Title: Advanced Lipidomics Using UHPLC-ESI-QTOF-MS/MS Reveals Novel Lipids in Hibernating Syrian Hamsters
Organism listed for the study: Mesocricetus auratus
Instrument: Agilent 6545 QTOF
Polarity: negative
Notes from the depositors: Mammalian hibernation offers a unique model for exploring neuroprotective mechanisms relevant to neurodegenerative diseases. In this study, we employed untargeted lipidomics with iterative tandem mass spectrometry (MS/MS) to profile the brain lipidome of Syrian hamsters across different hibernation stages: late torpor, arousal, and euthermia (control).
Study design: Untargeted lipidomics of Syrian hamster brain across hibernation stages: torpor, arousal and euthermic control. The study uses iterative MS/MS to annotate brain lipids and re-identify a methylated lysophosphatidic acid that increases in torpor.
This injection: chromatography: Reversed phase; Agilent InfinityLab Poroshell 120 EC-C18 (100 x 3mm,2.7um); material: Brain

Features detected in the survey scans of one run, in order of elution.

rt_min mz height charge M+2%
1.24 415.283 7.0e2 - -
1.24 596.355 7.7e2 - -
1.25 282.215 2.1e3 - -
1.25 492.272 1.9e3 - -
1.25 253.181 1.1e3 - -
1.25 287.222 8.7e2 - -
1.26 493.278 6.3e2 - -
1.26 265.147 3.7e3 1 -
1.26 289.086 1.5e3 - -
1.26 279.232 6.2e2 - -
1.27 379.246 1.7e3 1 -
1.27 343.246 8.6e2 - -
1.27 405.285 1.1e3 - -
1.28 320.231 8.3e2 - -
1.28 185.154 1.8e3 - -
1.28 99.023 6.2e2 - -
1.29 451.308 1.2e3 - -
1.30 243.196 1.2e3 - -
1.30 208.097 1.7e3 - -
1.32 191.019 1.4e3 - -
1.32 403.270 8.3e2 - -
1.35 319.228 2.3e3 - -
1.35 389.255 2.1e3 - -
1.36 400.306 1.5e3 - -
1.37 507.332 8.5e2 - -
1.37 416.300 7.1e2 - -
1.38 379.246 2.2e3 1 -
1.38 429.299 1.8e3 - -
1.38 401.305 7.9e2 - -
1.38 395.239 1.5e3 - -
1.38 279.232 8.1e2 - -
1.39 461.249 9.6e2 - -
1.39 377.231 8.3e2 - -
1.41 257.211 8.4e2 - -
1.42 283.228 3.7e3 - -
1.42 285.205 5.9e2 - -
1.43 611.319 8.1e2 - -
1.43 239.067 6.0e2 - -
1.43 309.173 1.6e3 - -
1.43 284.230 8.4e2 - -
